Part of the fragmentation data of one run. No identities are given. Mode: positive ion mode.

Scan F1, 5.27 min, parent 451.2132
* 60.0380[27]
* 62.9222[20]
* 64.9203[12]
* 65.0313[12]
* 67.0470[29]
* 69.0623[22]
* 70.0575[22]
* 71.0411[16]
* 71.0779[44]
* 73.0206[13]
* 73.0578[10]
* 77.0305[23]
* 79.0446[15]
* 81.0611[18]
* 83.0768[11]
* 85.0555[12]
* 85.0916[21]
* 87.0342[22]
* 88.0653[8]
* 89.0503[100]
* 91.0444[19]
* 93.0587[10]
* 95.0385[7]
* 95.0753[19]
* 97.0540[7]
* 99.0345[7]
* 99.0697[7]
* 105.0582[16]
* 107.0735[13]
* 109.0894[13]
* 119.0723[9]
* 121.0880[7]
* 125.0826[15]
* 133.0720[22]
* 133.0840[14]
* 147.1008[7]

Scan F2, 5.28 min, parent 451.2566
* 60.0441[25]
* 62.9285[27]
* 64.9260[11]
* 65.0386[9]
* 67.0535[22]
* 69.0688[18]
* 70.0643[25]
* 71.0483[15]
* 71.0849[34]
* 73.0276[12]
* 73.0638[11]
* 77.0379[22]
* 79.0534[11]
* 81.0696[17]
* 83.0847[10]
* 85.0643[11]
* 85.1002[19]
* 87.0435[18]
* 88.0757[12]
* 89.0589[100]
* 90.9766[8]
* 91.0533[21]
* 93.0691[12]
* 95.0843[16]
* 97.0643[6]
* 105.0683[10]
* 107.0848[8]
* 109.0660[6]
* 109.0997[7]
* 111.0785[7]
* 115.0527[7]
* 119.0847[7]
* 121.0991[5]
* 123.0795[8]
* 125.0945[8]
* 133.0860[19]

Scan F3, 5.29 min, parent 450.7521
* 60.0445[14]
* 62.9286[25]
* 64.9261[13]
* 65.0378[10]
* 67.0533[21]
* 69.0328[5]
* 69.0691[21]
* 70.0643[19]
* 71.0483[10]
* 71.0847[37]
* 73.0278[13]
* 73.0640[9]
* 77.0382[25]
* 79.0535[16]
* 80.0537[7]
* 81.0687[18]
* 83.0849[10]
* 84.9584[5]
* 85.0646[6]
* 85.1005[15]
* 87.0438[18]
* 88.0746[8]
* 89.0591[100]
* 90.0619[5]
* 91.0532[22]
* 93.0694[12]
* 95.0850[14]
* 97.0650[5]
* 105.0685[9]
* 107.0839[7]
* 109.1004[8]
* 117.0891[5]
* 121.0646[5]
* 121.0990[6]
* 123.0802[5]
* 133.0848[20]

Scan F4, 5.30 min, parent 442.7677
* 60.0439[13]
* 62.9281[25]
* 64.9262[10]
* 65.0379[9]
* 67.0539[23]
* 69.0683[17]
* 70.0643[20]
* 71.0487[11]
* 71.0848[33]
* 73.0277[7]
* 73.0639[10]
* 77.0379[20]
* 79.0533[15]
* 81.0692[20]
* 83.0842[9]
* 85.0650[5]
* 85.1005[16]
* 87.0433[18]
* 88.0744[7]
* 89.0589[100]
* 90.9762[5]
* 91.0533[21]
* 93.0669[7]
* 95.0837[11]
* 97.0643[6]
* 97.0987[5]
* 105.0684[12]
* 107.0819[7]
* 109.0647[6]
* 109.1002[11]
* 115.0520[5]
* 119.0838[6]
* 121.1003[6]
* 123.0786[7]
* 133.0850[21]
* 135.1136[5]

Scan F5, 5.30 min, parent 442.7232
* 60.0380[10]
* 60.0746[5]
* 62.9220[23]
* 64.9201[12]
* 65.0315[12]
* 67.0470[21]
* 69.0618[15]
* 70.0570[18]
* 71.0415[13]
* 71.0777[33]
* 73.0204[11]
* 73.0568[12]
* 77.0303[23]
* 79.0459[18]
* 80.0442[6]
* 81.0617[17]
* 83.0771[14]
* 85.0918[12]
* 87.0347[17]
* 88.0655[9]
* 89.0502[100]
* 90.0529[6]
* 90.9664[5]
* 91.0442[18]
* 93.0586[8]
* 95.0754[15]
* 97.0550[7]
* 97.0897[5]
* 101.0486[5]
* 105.0584[9]
* 107.0737[10]
* 109.0893[7]
* 119.0727[5]
* 121.0872[9]
* 123.0674[6]
* 133.0722[23]

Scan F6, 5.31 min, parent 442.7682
* 60.0436[9]
* 62.9284[28]
* 64.9263[8]
* 65.0379[12]
* 67.0535[22]
* 69.0690[18]
* 70.0644[20]
* 71.0495[13]
* 71.0846[35]
* 72.0788[5]
* 73.0284[12]
* 73.0637[11]
* 77.0382[20]
* 79.0537[12]
* 80.0517[5]
* 81.0686[14]
* 83.0489[5]
* 83.0848[9]
* 85.0997[17]
* 87.0430[18]
* 88.0747[7]
* 89.0589[100]
* 90.9754[7]
* 91.0538[20]
* 93.0688[9]
* 95.0848[13]
* 97.0996[5]
* 101.0581[6]
* 105.0683[9]
* 107.0483[5]
* 107.0846[6]
* 109.0630[5]
* 109.0998[6]
* 121.0988[6]
* 133.0845[23]
* 362.2657[5]

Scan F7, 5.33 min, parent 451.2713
* 60.0438[14]
* 62.9281[24]
* 64.9262[13]
* 65.0377[21]
* 67.0536[22]
* 69.0692[24]
* 70.0648[20]
* 71.0481[10]
* 71.0849[27]
* 73.0276[15]
* 73.0639[13]
* 77.0374[23]
* 79.0536[17]
* 81.0691[20]
* 83.0845[12]
* 85.1002[15]
* 87.0429[23]
* 88.0752[8]
* 89.0589[100]
* 91.0531[20]
* 93.0688[10]
* 94.0642[6]
* 95.0477[6]
* 95.0845[18]
* 97.1015[8]
* 101.0592[6]
* 105.0687[14]
* 107.0843[8]
* 109.0997[6]
* 112.8942[6]
* 113.0584[6]
* 115.0528[6]
* 119.0836[7]
* 123.0797[7]
* 133.0854[26]
* 362.2646[6]

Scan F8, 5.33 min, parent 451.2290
* 60.0389[7]
* 60.0749[6]
* 62.9223[23]
* 64.9206[10]
* 65.0318[18]
* 67.0472[28]
* 69.0622[18]
* 70.0580[23]
* 71.0418[14]
* 71.0781[29]
* 73.0204[14]
* 73.0576[10]
* 77.0308[25]
* 79.0462[14]
* 80.0432[8]
* 80.9401[6]
* 81.0611[17]
* 83.0763[9]
* 85.0923[15]
* 87.0350[17]
* 88.0666[10]
* 89.0508[100]
* 91.0453[27]
* 93.0594[12]
* 95.0756[16]
* 97.0538[7]
* 99.0347[6]
* 105.0590[9]
* 107.0740[10]
* 109.0522[6]
* 109.0902[6]
* 117.0577[6]
* 121.0884[6]
* 133.0728[26]
* 139.9004[7]
* 168.1215[6]

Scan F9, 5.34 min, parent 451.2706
* 60.0439[11]
* 62.9284[24]
* 64.9271[16]
* 65.0378[19]
* 67.0537[20]
* 68.0495[5]
* 69.0696[21]
* 70.0641[26]
* 71.0487[21]
* 71.0848[26]
* 73.0276[22]
* 73.0642[9]
* 77.0375[25]
* 79.0536[13]
* 80.0510[6]
* 81.0686[22]
* 83.0848[9]
* 85.1000[14]
* 87.0436[23]
* 88.0747[9]
* 89.0590[100]
* 91.0526[16]
* 93.0321[6]
* 93.0697[11]
* 95.0845[20]
* 97.0628[6]
* 97.1010[6]
* 99.0430[7]
* 105.0682[17]
* 107.0843[9]
* 109.1003[8]
* 119.0840[6]
* 121.0994[7]
* 133.0847[27]
* 168.1360[5]
* 362.2660[5]

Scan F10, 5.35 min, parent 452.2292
* 60.0377[11]
* 62.9219[34]
* 64.9198[14]
* 65.0316[23]
* 67.0469[33]
* 69.0624[21]
* 70.0583[26]
* 71.0412[22]
* 71.0778[31]
* 73.0207[17]
* 73.0565[10]
* 77.0302[29]
* 79.0458[18]
* 80.0444[12]
* 81.0254[12]
* 81.0613[33]
* 83.0402[11]
* 83.0765[15]
* 85.0917[12]
* 87.0346[33]
* 88.0661[11]
* 89.0499[100]
* 91.0439[27]
* 93.0599[13]
* 95.0750[19]
* 97.0913[9]
* 105.0584[16]
* 107.0393[8]
* 107.0733[10]
* 109.0891[12]
* 119.0720[8]
* 133.0718[23]
* 154.1055[9]
* 168.1203[31]
* 183.0812[8]
* 362.2308[21]

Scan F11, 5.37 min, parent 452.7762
* 62.9282[11]
* 65.0374[6]
* 67.0538[9]
* 69.0692[9]
* 70.0643[10]
* 77.0378[7]
* 81.0326[22]
* 81.0690[7]
* 87.0436[9]
* 89.0588[27]
* 91.0533[8]
* 93.0685[7]
* 95.0842[6]
* 113.0586[7]
* 125.0583[15]
* 126.1275[8]
* 133.0851[6]
* 151.1111[10]
* 154.1214[22]
* 165.0903[7]
* 168.1372[100]
* 169.1407[8]
* 183.1000[16]
* 189.1260[6]
* 193.0849[8]
* 193.1211[8]
* 219.1370[6]
* 220.1678[14]
* 262.1790[7]
* 263.1633[6]
* 277.1422[15]
* 345.1671[9]
* 362.2665[52]
* 363.1776[7]
* 363.2703[11]
* 444.3083[10]

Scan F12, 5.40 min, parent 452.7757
* 62.9285[8]
* 67.0533[10]
* 69.0687[6]
* 70.0650[11]
* 77.0377[5]
* 79.0532[5]
* 81.0325[25]
* 81.0691[8]
* 89.0592[18]
* 91.0535[7]
* 93.0689[6]
* 95.0489[6]
* 113.0582[6]
* 125.0588[16]
* 126.1271[7]
* 135.0788[7]
* 151.1105[8]
* 154.1214[22]
* 165.0900[8]
* 168.1371[100]
* 169.1407[9]
* 183.1007[16]
* 193.0843[12]
* 219.1368[6]
* 220.1684[14]
* 245.1513[7]
* 262.1790[6]
* 263.1639[9]
* 277.1414[14]
* 327.1566[6]
* 344.2569[6]
* 345.1682[13]
* 362.2671[56]
* 363.1782[8]
* 363.2702[13]
* 444.3091[12]

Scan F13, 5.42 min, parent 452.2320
* 62.9221[25]
* 64.9208[11]
* 65.0314[14]
* 67.0476[25]
* 69.0626[21]
* 70.0580[28]
* 71.0779[17]
* 73.0211[19]
* 77.0305[26]
* 79.0459[18]
* 81.0246[26]
* 81.0611[25]
* 83.0769[13]
* 87.0340[15]
* 89.0503[60]
* 91.0447[33]
* 93.0601[13]
* 95.0749[19]
* 107.0739[11]
* 109.0890[12]
* 125.0463[20]
* 133.0716[17]
* 135.0659[13]
* 151.0965[11]
* 154.1064[25]
* 168.1211[100]
* 169.1239[13]
* 183.0833[22]
* 193.0660[13]
* 219.1154[11]
* 220.1468[21]
* 277.1154[16]
* 345.1366[12]
* 362.2321[57]
* 363.1425[11]
* 444.2646[12]

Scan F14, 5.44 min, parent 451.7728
* 60.0442[15]
* 62.9281[50]
* 64.9258[26]
* 65.0380[25]
* 67.0537[49]
* 69.0696[42]
* 70.0646[50]
* 71.0489[29]
* 71.0849[36]
* 73.0278[30]
* 73.0638[18]
* 77.0381[60]
* 79.0538[33]
* 80.0513[12]
* 81.0337[18]
* 81.0689[43]
* 83.0844[16]
* 85.1002[15]
* 87.0434[33]
* 88.0747[17]
* 89.0592[100]
* 90.9753[13]
* 91.0535[36]
* 93.0690[24]
* 95.0847[36]
* 105.0692[16]
* 107.0483[12]
* 107.0837[23]
* 109.0999[15]
* 111.0786[12]
* 119.0847[11]
* 121.1003[12]
* 123.0791[13]
* 133.0839[21]
* 168.1367[36]
* 362.2663[26]

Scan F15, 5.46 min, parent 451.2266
* 60.0388[16]
* 60.0746[11]
* 62.9221[42]
* 64.9201[26]
* 65.0322[23]
* 67.0470[42]
* 69.0625[31]
* 70.0573[42]
* 71.0418[29]
* 71.0778[28]
* 73.0202[22]
* 73.0561[14]
* 77.0302[39]
* 79.0458[24]
* 80.0423[12]
* 81.0609[29]
* 83.0765[22]
* 85.0923[10]
* 87.0351[26]
* 88.0661[18]
* 89.0503[100]
* 90.9672[15]
* 91.0445[39]
* 93.0598[18]
* 95.0751[21]
* 97.0550[11]
* 105.0576[18]
* 107.0366[9]
* 107.0725[9]
* 109.0538[10]
* 109.0895[14]
* 113.0467[10]
* 119.0720[10]
* 133.0716[23]
* 133.0861[9]
* 168.1201[12]

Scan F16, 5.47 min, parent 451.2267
* 60.0381[15]
* 62.9221[42]
* 64.9196[16]
* 65.0313[18]
* 67.0466[39]
* 69.0622[37]
* 70.0577[41]
* 71.0418[20]
* 71.0775[23]
* 73.0199[26]
* 73.0566[9]
* 77.0305[42]
* 79.0453[23]
* 80.0430[9]
* 81.0611[30]
* 83.0775[15]
* 85.0916[14]
* 86.0872[8]
* 87.0343[28]
* 88.0662[22]
* 89.0500[100]
* 91.0444[31]
* 93.0596[20]
* 95.0753[28]
* 97.0543[12]
* 97.0906[9]
* 105.0578[18]
* 107.0730[15]
* 109.0895[18]
* 119.0720[17]
* 121.0509[9]
* 121.0874[9]
* 123.0674[10]
* 133.0721[15]
* 133.0833[11]
* 168.1201[11]

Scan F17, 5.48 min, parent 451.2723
* 60.0446[13]
* 60.0804[8]
* 62.9281[49]
* 64.9268[19]
* 65.0372[16]
* 67.0536[47]
* 69.0330[10]
* 69.0692[41]
* 70.0649[36]
* 71.0487[24]
* 71.0851[36]
* 73.0275[22]
* 73.0642[11]
* 77.0381[34]
* 79.0538[23]
* 80.0508[10]
* 81.0690[31]
* 83.0848[14]
* 85.1003[12]
* 87.0433[30]
* 88.0749[15]
* 89.0584[100]
* 91.0526[36]
* 93.0693[22]
* 95.0848[25]
* 97.0630[10]
* 101.0590[12]
* 105.0678[18]
* 107.0844[18]
* 109.0997[19]
* 115.0523[9]
* 117.0680[10]
* 119.0838[14]
* 123.0787[16]
* 133.0848[18]
* 135.1151[11]

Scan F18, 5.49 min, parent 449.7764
* 60.0440[21]
* 60.0803[11]
* 62.9284[50]
* 64.9265[17]
* 65.0377[22]
* 67.0533[45]
* 69.0693[36]
* 70.0649[41]
* 71.0490[18]
* 71.0847[39]
* 73.0278[26]
* 73.0634[9]
* 77.0375[43]
* 79.0534[34]
* 80.9461[10]
* 81.0690[28]
* 83.0844[13]
* 85.1000[11]
* 87.0430[39]
* 88.0747[19]
* 89.0593[100]
* 91.0537[32]
* 93.0683[22]
* 95.0493[10]
* 95.0842[25]
* 97.0644[13]
* 105.0683[17]
* 107.0846[12]
* 109.0641[14]
* 109.0998[18]
* 115.0524[10]
* 119.0836[18]
* 123.0803[12]
* 131.0837[10]
* 133.0842[25]
* 133.0972[13]

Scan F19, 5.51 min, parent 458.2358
* 60.0382[12]
* 62.9221[43]
* 64.9198[17]
* 65.0319[19]
* 67.0470[43]
* 68.0430[9]
* 69.0625[28]
* 70.0581[29]
* 71.0414[27]
* 71.0780[31]
* 73.0202[17]
* 77.0304[42]
* 79.0458[24]
* 80.0429[10]
* 81.0611[27]
* 82.0574[9]
* 83.0761[13]
* 85.0558[10]
* 85.0918[13]
* 87.0346[25]
* 88.0668[16]
* 89.0502[100]
* 90.9660[9]
* 91.0444[36]
* 93.0602[13]
* 95.0759[22]
* 97.0541[10]
* 97.0906[10]
* 105.0583[13]
* 107.0738[14]
* 109.0533[11]
* 109.0903[13]
* 119.0719[10]
* 121.0880[12]
* 123.0677[9]
* 133.0733[21]

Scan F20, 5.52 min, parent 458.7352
* 60.0384[11]
* 62.9221[46]
* 64.9198[23]
* 65.0314[14]
* 67.0466[48]
* 69.0624[31]
* 70.0574[34]
* 71.0420[29]
* 71.0773[21]
* 73.0204[24]
* 73.0566[11]
* 77.0300[44]
* 79.0448[24]
* 81.0608[38]
* 83.0766[18]
* 87.0346[28]
* 88.0655[15]
* 89.0500[100]
* 90.9667[15]
* 91.0448[38]
* 93.0595[17]
* 95.0757[22]
* 97.0557[11]
* 101.0493[11]
* 105.0582[19]
* 107.0742[14]
* 109.0540[9]
* 109.0895[18]
* 111.0693[9]
* 113.0474[9]
* 119.0728[11]
* 123.0672[10]
* 133.0725[20]
* 168.1204[9]
* 184.0554[9]
* 362.2306[10]

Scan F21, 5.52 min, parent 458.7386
* 60.0380[19]
* 62.9223[54]
* 64.9205[18]
* 65.0316[11]
* 67.0473[36]
* 69.0622[26]
* 70.0580[46]
* 71.0415[19]
* 71.0781[31]
* 73.0204[24]
* 77.0307[49]
* 79.0458[32]
* 81.0612[33]
* 83.0409[9]
* 83.0769[25]
* 85.0922[16]
* 87.0346[27]
* 88.0664[22]
* 89.0502[100]
* 90.9663[11]
* 91.0448[42]
* 93.0601[23]
* 95.0750[28]
* 97.0531[10]
* 101.0470[10]
* 105.0589[13]
* 107.0740[21]
* 109.0901[20]
* 117.0563[10]
* 119.0729[19]
* 121.0885[13]
* 123.0670[16]
* 133.0731[27]
* 168.1202[13]
* 184.0537[10]
* 362.2315[8]

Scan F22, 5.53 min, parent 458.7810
* 60.0438[16]
* 62.9284[43]
* 64.9265[22]
* 65.0374[23]
* 67.0535[46]
* 69.0333[10]
* 69.0691[33]
* 70.0644[39]
* 71.0485[25]
* 71.0849[24]
* 73.0269[25]
* 77.0380[38]
* 79.0536[28]
* 80.9469[10]
* 81.0694[41]
* 83.0849[19]
* 85.1008[17]
* 87.0434[40]
* 88.0747[19]
* 89.0589[100]
* 90.9744[10]
* 91.0534[38]
* 93.0691[20]
* 95.0847[22]
* 97.0624[12]
* 97.1007[10]
* 101.0589[13]
* 105.0687[15]
* 109.0651[11]
* 109.0994[10]
* 115.0542[11]
* 119.0846[15]
* 121.1005[13]
* 123.0787[13]
* 133.0847[23]
* 168.1353[13]

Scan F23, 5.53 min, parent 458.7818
* 60.0441[11]
* 62.9282[42]
* 64.9263[30]
* 65.0383[16]
* 67.0535[37]
* 69.0695[30]
* 70.0643[30]
* 71.0480[24]
* 71.0849[30]
* 73.0277[19]
* 73.0634[10]
* 77.0378[35]
* 79.0533[20]
* 80.0510[10]
* 81.0684[27]
* 83.0483[13]
* 83.0844[16]
* 85.1006[15]
* 87.0426[30]
* 88.0746[12]
* 89.0588[100]
* 90.9752[10]
* 91.0531[33]
* 93.0678[14]
* 95.0842[30]
* 101.0587[13]
* 105.0698[14]
* 107.0844[14]
* 109.1007[17]
* 115.0520[11]
* 117.0678[10]
* 123.0803[10]
* 133.0849[22]
* 139.9122[11]
* 168.1373[11]
* 184.0715[11]

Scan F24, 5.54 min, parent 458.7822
* 60.0442[11]
* 60.0807[11]
* 62.9283[36]
* 64.9258[15]
* 65.0373[10]
* 67.0534[43]
* 69.0694[26]
* 70.0651[35]
* 71.0489[24]
* 71.0848[32]
* 73.0271[17]
* 73.0645[10]
* 77.0382[38]
* 79.0533[22]
* 80.0490[14]
* 81.0693[36]
* 83.0849[19]
* 85.0998[16]
* 87.0433[26]
* 88.0749[20]
* 89.0587[100]
* 90.9756[13]
* 91.0532[22]
* 93.0687[18]
* 95.0846[23]
* 97.0641[11]
* 97.0989[9]
* 101.0588[10]
* 105.0689[17]
* 107.0843[14]
* 109.1007[13]
* 113.0587[9]
* 121.0986[13]
* 123.0793[13]
* 133.0855[25]
* 168.1374[8]

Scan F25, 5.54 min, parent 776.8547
* 60.0386[15]
* 60.0741[11]
* 62.9221[47]
* 64.9193[22]
* 65.0307[17]
* 67.0469[37]
* 69.0624[37]
* 70.0581[43]
* 71.0415[20]
* 71.0782[28]
* 73.0204[24]
* 77.0300[36]
* 79.0457[28]
* 81.0259[10]
* 81.0607[35]
* 83.0764[17]
* 85.0911[15]
* 87.0349[30]
* 88.0652[13]
* 89.0500[100]
* 91.0442[36]
* 93.0596[16]
* 95.0755[23]
* 97.0914[10]
* 105.0582[10]
* 107.0738[15]
* 109.0890[16]
* 119.0730[11]
* 123.0688[10]
* 133.0718[20]
* 133.0837[11]
* 135.1008[10]
* 168.1200[23]
* 362.2309[13]
* 654.3304[15]
* 672.3404[16]

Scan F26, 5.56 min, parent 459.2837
* 62.9284[37]
* 64.9267[11]
* 67.0532[33]
* 69.0692[25]
* 70.0647[28]
* 71.0483[17]
* 71.0850[26]
* 73.0281[18]
* 77.0375[25]
* 79.0529[18]
* 81.0324[31]
* 81.0692[22]
* 83.0844[12]
* 85.1001[11]
* 87.0435[19]
* 89.0587[67]
* 91.0532[21]
* 93.0692[12]
* 95.0843[28]
* 97.0643[13]
* 107.0846[16]
* 119.0841[11]
* 123.0788[12]
* 125.0583[16]
* 133.0868[14]
* 154.1209[23]
* 168.1370[100]
* 169.1407[12]
* 183.1005[23]
* 193.0848[18]
* 220.1668[14]
* 291.1566[17]
* 359.1827[11]
* 362.2667[51]
* 363.2704[13]
* 444.3076[11]

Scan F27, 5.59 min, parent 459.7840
* 62.9283[23]
* 64.9264[9]
* 67.0531[24]
* 69.0695[19]
* 70.0653[15]
* 71.0480[10]
* 71.0850[24]
* 73.0284[13]
* 77.0375[17]
* 79.0528[11]
* 81.0329[34]
* 81.0690[16]
* 85.1003[11]
* 87.0429[13]
* 89.0590[51]
* 91.0533[15]
* 93.0694[14]
* 95.0843[17]
* 107.0845[9]
* 111.0800[10]
* 125.0581[20]
* 133.0855[13]
* 151.1107[11]
* 154.1213[21]
* 165.0896[9]
* 168.1367[100]
* 169.1395[14]
* 183.0998[23]
* 193.0848[19]
* 220.1683[14]
* 291.1578[16]
* 359.1827[10]
* 362.2662[47]
* 363.2696[13]
* 377.1933[9]
* 444.3084[12]

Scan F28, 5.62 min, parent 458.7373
* 60.0387[12]
* 62.9221[50]
* 64.9203[18]
* 65.0314[15]
* 67.0472[43]
* 69.0258[9]
* 69.0621[28]
* 70.0576[32]
* 71.0416[26]
* 71.0781[49]
* 73.0206[20]
* 73.0568[14]
* 77.0305[38]
* 79.0458[24]
* 80.0421[14]
* 81.0611[30]
* 83.0413[10]
* 83.0762[15]
* 85.0921[14]
* 87.0349[30]
* 88.0665[17]
* 89.0505[100]
* 91.0445[34]
* 93.0593[16]
* 95.0752[30]
* 105.0589[18]
* 107.0736[12]
* 109.0900[17]
* 111.0680[9]
* 119.0718[9]
* 123.0665[14]
* 133.0723[30]
* 168.1205[31]
* 183.0821[10]
* 283.2333[10]
* 362.2318[16]

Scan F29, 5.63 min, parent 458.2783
* 60.0433[8]
* 60.0797[8]
* 62.9282[47]
* 64.9264[19]
* 65.0379[11]
* 67.0536[37]
* 69.0691[27]
* 70.0646[38]
* 71.0483[23]
* 71.0849[36]
* 73.0269[18]
* 73.0635[9]
* 77.0379[29]
* 79.0535[28]
* 80.0500[9]
* 81.0694[27]
* 83.0487[8]
* 83.0850[12]
* 85.0274[8]
* 85.1008[21]
* 87.0436[25]
* 88.0750[11]
* 89.0587[100]
* 90.9763[8]
* 91.0531[30]
* 93.0683[19]
* 95.0838[25]
* 105.0682[17]
* 107.0839[10]
* 111.0800[8]
* 115.0542[8]
* 119.0849[10]
* 121.0651[9]
* 123.0793[15]
* 133.0849[19]
* 168.1368[9]

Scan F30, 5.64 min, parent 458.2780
* 60.0439[10]
* 62.9283[39]
* 64.9267[19]
* 65.0377[16]
* 67.0534[48]
* 69.0330[9]
* 69.0691[28]
* 70.0641[40]
* 71.0479[24]
* 71.0850[39]
* 73.0273[19]
* 73.0638[13]
* 77.0380[37]
* 79.0538[27]
* 81.0687[30]
* 83.0848[20]
* 85.1002[18]
* 87.0433[28]
* 88.0743[17]
* 89.0586[100]
* 91.0538[30]
* 93.0684[26]
* 94.0644[10]
* 95.0843[28]
* 97.0641[10]
* 97.1000[11]
* 101.0581[11]
* 105.0691[17]
* 107.0840[15]
* 109.0993[11]
* 119.0843[13]
* 121.0982[11]
* 123.0790[13]
* 133.0842[26]
* 133.0956[13]
* 184.0722[11]

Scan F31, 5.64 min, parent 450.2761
* 60.0447[12]
* 60.0806[8]
* 62.9282[35]
* 64.9258[18]
* 65.0378[10]
* 67.0536[37]
* 69.0690[21]
* 70.0645[26]
* 71.0489[22]
* 71.0846[42]
* 73.0277[19]
* 73.0632[8]
* 77.0379[34]
* 79.0535[28]
* 80.0519[9]
* 81.0689[23]
* 83.0837[9]
* 85.1001[25]
* 87.0431[25]
* 88.0746[12]
* 89.0590[100]
* 90.0623[7]
* 90.9756[9]
* 91.0536[33]
* 93.0682[15]
* 95.0836[17]
* 105.0685[12]
* 107.0842[15]
* 109.0264[9]
* 109.1008[10]
* 119.0837[13]
* 121.1004[9]
* 123.0790[7]
* 133.0854[28]
* 139.9123[7]
* 184.0717[8]

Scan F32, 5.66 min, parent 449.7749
* 60.0438[10]
* 62.9283[35]
* 64.9262[18]
* 65.0379[16]
* 67.0534[29]
* 69.0691[36]
* 70.0649[38]
* 71.0485[21]
* 71.0849[50]
* 73.0275[19]
* 73.0640[11]
* 77.0382[34]
* 79.0536[20]
* 80.9470[7]
* 81.0692[33]
* 83.0841[13]
* 85.0999[27]
* 87.0433[23]
* 88.0753[19]
* 89.0589[100]
* 90.0619[8]
* 90.9759[10]
* 91.0533[25]
* 93.0687[14]
* 95.0848[23]
* 97.0637[12]
* 97.1001[9]
* 99.0423[10]
* 105.0688[13]
* 107.0838[9]
* 109.1002[12]
* 119.0842[9]
* 121.0636[8]
* 121.0985[8]
* 133.0864[18]
* 247.2044[8]

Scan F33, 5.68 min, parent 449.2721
* 60.0435[8]
* 60.0806[9]
* 62.9284[25]
* 64.9258[13]
* 65.0375[10]
* 67.0536[26]
* 69.0692[23]
* 70.0647[30]
* 71.0485[13]
* 71.0847[44]
* 73.0272[15]
* 73.0642[11]
* 77.0380[31]
* 79.0535[9]
* 81.0694[24]
* 83.0848[12]
* 85.1006[20]
* 87.0429[18]
* 88.0746[14]
* 89.0591[100]
* 90.0623[7]
* 90.9749[9]
* 91.0528[22]
* 93.0687[13]
* 95.0841[18]
* 97.0637[9]
* 105.0685[12]
* 107.0489[6]
* 107.0833[8]
* 109.1000[7]
* 119.0837[10]
* 121.0632[10]
* 121.0978[7]
* 123.0781[10]
* 133.0851[21]
* 247.2063[6]

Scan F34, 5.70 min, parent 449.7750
* 60.0803[8]
* 62.9281[28]
* 64.9263[12]
* 65.0381[9]
* 67.0533[33]
* 69.0687[20]
* 70.0648[30]
* 71.0482[21]
* 71.0849[46]
* 73.0277[18]
* 77.0378[31]
* 79.0533[18]
* 81.0694[21]
* 83.0845[13]
* 85.0270[7]
* 85.1001[22]
* 87.0431[17]
* 88.0748[13]
* 89.0590[100]
* 91.0535[72]
* 92.0554[7]
* 93.0696[23]
* 95.0850[18]
* 97.0645[8]
* 97.0996[8]
* 101.0585[7]
* 105.0690[11]
* 107.0847[9]
* 109.0994[10]
* 115.0535[7]
* 119.0842[8]
* 121.0635[11]
* 121.1006[8]
* 123.0795[7]
* 133.0861[20]
* 184.0713[8]

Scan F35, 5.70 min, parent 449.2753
* 60.0796[7]
* 62.9285[23]
* 64.9263[15]
* 65.0381[18]
* 67.0538[34]
* 69.0689[25]
* 70.0644[24]
* 71.0483[21]
* 71.0852[46]
* 73.0280[16]
* 73.0647[8]
* 77.0377[33]
* 79.0535[22]
* 80.0492[7]
* 81.0688[28]
* 83.0846[19]
* 85.1002[16]
* 87.0431[21]
* 88.0740[10]
* 89.0589[100]
* 90.9758[7]
* 91.0534[80]
* 93.0688[16]
* 95.0845[21]
* 97.0645[10]
* 101.0582[8]
* 105.0685[14]
* 107.0839[11]
* 109.0995[18]
* 119.0840[11]
* 121.0641[14]
* 121.0996[8]
* 123.0795[10]
* 133.0864[18]
* 135.0797[7]
* 184.0714[8]

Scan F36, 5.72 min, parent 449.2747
* 60.0439[7]
* 60.0803[8]
* 62.9287[28]
* 64.9260[11]
* 65.0375[12]
* 67.0534[39]
* 68.0491[7]
* 69.0694[33]
* 70.0649[24]
* 71.0484[19]
* 71.0849[61]
* 73.0280[18]
* 77.0378[31]
* 79.0528[17]
* 80.0531[6]
* 81.0682[23]
* 83.0848[15]
* 85.1004[24]
* 87.0433[25]
* 88.0747[12]
* 89.0590[100]
* 91.0535[77]
* 92.0558[9]
* 93.0687[17]
* 95.0845[24]
* 97.0647[9]
* 97.0998[7]
* 105.0683[7]
* 107.0838[11]
* 109.1000[15]
* 119.0837[7]
* 121.0636[11]
* 123.0788[11]
* 123.1151[7]
* 133.0854[18]
* 283.2611[16]

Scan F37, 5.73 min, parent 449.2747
* 60.0439[10]
* 60.0801[9]
* 62.9282[28]
* 64.9261[12]
* 65.0376[14]
* 67.0537[44]
* 69.0693[29]
* 70.0648[27]
* 71.0484[21]
* 71.0845[57]
* 72.0857[8]
* 73.0273[23]
* 73.0643[11]
* 77.0378[32]
* 79.0536[20]
* 81.0694[34]
* 83.0489[7]
* 83.0851[14]
* 85.1002[26]
* 87.0435[21]
* 88.0754[15]
* 89.0589[100]
* 91.0536[70]
* 93.0692[20]
* 95.0849[28]
* 97.0631[7]
* 97.0993[7]
* 105.0685[12]
* 107.0842[12]
* 109.0995[18]
* 119.0848[9]
* 121.0642[13]
* 123.0786[8]
* 133.0845[12]
* 135.0798[7]
* 283.2622[16]

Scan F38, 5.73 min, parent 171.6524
* 60.0431[8]
* 62.9283[28]
* 64.9262[13]
* 65.0377[13]
* 67.0534[35]
* 69.0691[33]
* 70.0645[25]
* 71.0482[18]
* 71.0849[63]
* 73.0273[29]
* 73.0639[8]
* 77.0372[26]
* 79.0536[21]
* 81.0688[30]
* 83.0849[16]
* 85.1002[22]
* 87.0433[19]
* 88.0743[11]
* 89.0590[100]
* 90.9754[9]
* 91.0534[57]
* 93.0687[15]
* 95.0847[23]
* 97.0630[7]
* 97.1001[8]
* 101.0585[10]
* 105.0687[8]
* 107.0839[13]
* 109.1000[7]
* 119.0839[9]
* 121.0636[11]
* 121.0967[6]
* 123.0808[10]
* 133.0855[18]
* 135.1142[6]
* 139.9125[6]

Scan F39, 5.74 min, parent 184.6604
* 60.0442[9]
* 62.9281[29]
* 64.9269[14]
* 65.0368[10]
* 67.0531[34]
* 69.0692[39]
* 70.0643[30]
* 71.0482[23]
* 71.0850[75]
* 72.0862[8]
* 73.0275[25]
* 73.0642[7]
* 77.0382[29]
* 79.0536[16]
* 81.0687[28]
* 83.0482[7]
* 83.0844[15]
* 85.1003[26]
* 87.0428[24]
* 88.0745[10]
* 89.0591[100]
* 90.0624[7]
* 90.9760[10]
* 91.0533[46]
* 92.0561[7]
* 93.0686[15]
* 95.0478[8]
* 95.0851[29]
* 97.1002[7]
* 105.0682[11]
* 107.0839[16]
* 109.0998[11]
* 115.0531[7]
* 121.0634[17]
* 121.0988[8]
* 133.0846[18]

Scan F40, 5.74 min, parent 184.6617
* 60.0446[10]
* 62.9283[31]
* 64.9266[16]
* 65.0382[10]
* 67.0538[41]
* 69.0697[40]
* 70.0654[25]
* 71.0481[22]
* 71.0850[84]
* 73.0279[26]
* 73.0638[8]
* 77.0379[39]
* 79.0539[23]
* 80.9467[7]
* 81.0688[30]
* 83.0846[14]
* 85.1002[28]
* 87.0431[21]
* 88.0750[11]
* 89.0591[100]
* 90.0619[7]
* 91.0534[45]
* 93.0687[18]
* 95.0843[21]
* 97.0643[10]
* 97.1005[10]
* 105.0694[9]
* 107.0850[8]
* 109.0640[10]
* 109.1000[13]
* 119.0844[8]
* 121.0635[10]
* 121.1007[10]
* 123.0794[11]
* 133.0865[23]
* 135.1154[7]

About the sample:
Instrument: 6540 Q-TOF LC/MS
Preparation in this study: Purified toxin standards analysed by reverse-phase LC-MS/MS on an Agilent 6540 Q-TOF.
Study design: Each run is a single purified toxin, so there are no biological comparison groups.
Sample: material: azaspiracid AZA-1; run type: standard
Project: MetaboLights MTBLS599 - GNPS Marine toxins spectral database for dereplication purpose
Repository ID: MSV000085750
